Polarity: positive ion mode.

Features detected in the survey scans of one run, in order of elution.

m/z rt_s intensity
303.159 192 1.0e1
139.022 192 5.6e0
594.213 192 3.6e1
129.963 192 4.1e0
140.046 193 1.8e1
158.093 193 8.1e0
127.040 193 6.1e0
207.071 194 3.6e1
599.154 195 1.8e1
112.961 195 8.4e0
166.089 195 9.1e0
110.021 196 9.1e0
102.092 196 8.1e0
100.513 196 6.1e0
117.939 196 6.1e0
115.973 196 7.3e0
186.959 197 2.7e1
130.970 198 3.8e1
159.101 199 9.1e0
514.059 199 7.1e0
116.076 199 4.1e0
576.269 200 3.0e0
757.230 200 3.6e1
173.135 201 6.1e0
371.213 201 5.1e0
141.958 201 2.8e1
158.007 201 2.0e1
114.972 202 1.4e1
186.960 203 2.1e1
114.093 203 1.2e1
743.215 203 9.1e0
111.984 204 1.0e1
417.226 205 3.7e0
141.962 206 3.3e1
202.946 207 3.0e0
154.995 208 1.0e1
102.023 208 7.1e0
100.507 208 7.1e0
117.965 208 5.1e0
467.123 208 3.0e0
143.048 208 3.0e0
117.939 209 6.1e0
112.015 209 8.1e0
437.180 210 9.1e0
473.288 210 6.9e0
102.096 210 6.1e0
112.959 210 9.1e0
110.020 211 8.1e0
159.965 211 8.1e0
111.519 211 3.0e0
130.972 212 4.1e1
334.033 212 3.1e1
127.076 213 3.6e1
163.100 213 4.1e1
743.214 213 3.6e1
363.118 213 3.5e1
130.161 213 8.1e0
141.961 215 2.7e1
115.968 215 1.1e1
112.018 216 7.3e0
603.143 216 3.6e1
130.969 217 3.2e1
100.512 218 9.1e0
143.118 218 3.0e0
186.961 219 2.7e1
111.023 219 2.4e1
115.967 219 6.1e0
609.286 219 3.0e0
128.955 220 4.0e1
727.225 220 2.7e1
288.022 220 4.1e0
126.957 220 5.1e0
102.033 220 4.1e0
100.508 221 9.1e0
141.965 221 3.8e1
158.006 221 1.5e1
147.052 222 1.8e1
221.073 222 1.0e1
182.968 223 9.1e0
145.938 223 9.1e0
306.158 223 5.1e0
112.962 224 1.1e1
423.267 224 3.0e0
110.024 225 1.1e1
113.969 226 4.1e1
117.934 227 8.1e0
608.606 227 2.8e1
596.163 228 4.1e1
582.872 228 3.7e1
1742.482 228 3.5e1
339.064 228 1.2e1
607.606 228 4.1e1
681.088 228 3.2e1
683.079 228 1.5e1
186.968 229 1.3e1
112.019 230 1.0e1
155.001 230 7.7e0
114.977 230 7.1e0
410.194 230 1.8e1
111.985 230 1.2e1
461.120 231 1.9e1
1185.257 231 1.4e1
1184.284 231 1.0e1
603.312 231 9.1e0
318.552 231 6.1e0
603.145 232 3.7e1
600.111 232 3.6e1
440.123 232 1.7e1
647.156 232 5.7e0
1198.243 232 3.3e1
708.080 232 1.1e1
1130.328 233 2.3e1
445.289 233 4.1e0
332.039 234 1.0e1
128.952 234 2.1e1
158.005 234 1.3e1
667.101 235 3.8e1
649.133 235 2.6e1
385.138 235 2.5e1
663.086 235 2.0e1
773.202 235 1.0e1
644.166 235 3.7e1
627.166 235 3.5e1
754.080 235 1.9e1
626.180 235 1.2e1
447.091 236 2.1e1
113.970 237 3.4e1
141.965 237 2.6e1
179.074 237 8.1e0
114.975 237 8.1e0
100.509 237 7.1e0
117.937 237 7.1e0
758.213 238 3.0e1
102.092 238 5.1e0
130.968 239 3.6e1
128.954 239 2.8e1
111.022 239 2.5e1
112.016 240 1.6e1
171.994 240 1.1e1
147.050 240 1.0e1
182.990 243 9.9e0
111.984 244 1.5e1
436.037 245 3.1e1
581.169 245 2.8e1
102.094 245 5.1e0
933.293 245 6.1e0
159.963 245 5.6e0
343.088 245 5.1e0
186.961 247 2.5e1
115.974 247 5.2e0
130.973 248 3.2e1
159.108 248 2.7e1
110.020 248 9.0e0
141.056 249 1.7e1
112.018 249 8.1e0
528.057 249 7.1e0
1693.507 249 3.1e1
330.560 249 2.3e1
610.276 250 4.1e1
114.978 250 1.0e1
593.624 250 1.7e1
659.115 250 1.6e1
128.957 251 2.9e1
199.065 251 1.1e1
182.972 251 8.1e0
145.936 252 9.1e0
115.963 252 7.6e0
757.238 253 3.9e1
141.961 253 3.1e1
177.059 253 1.8e1
330.248 253 1.1e1
102.033 253 5.1e0
155.003 254 9.1e0
112.520 254 4.1e0
127.038 254 4.1e0
112.019 254 9.0e0
158.011 256 1.2e1
151.043 256 1.1e1
623.139 256 8.1e0
110.020 256 6.1e0
449.114 256 3.7e1
1227.276 256 1.6e1
449.127 257 3.8e1
651.103 257 3.5e1
738.090 257 1.8e1
648.592 257 1.6e1
529.044 258 2.2e1
694.102 258 1.1e1
128.954 260 2.6e1
581.160 260 9.1e0
130.010 260 9.1e0
111.021 261 3.1e1
112.965 261 5.7e0
113.969 262 3.3e1
186.961 262 2.4e1
105.036 263 3.2e1
773.222 263 1.7e1
433.134 263 1.4e1
664.089 263 2.7e1
791.201 263 2.6e1
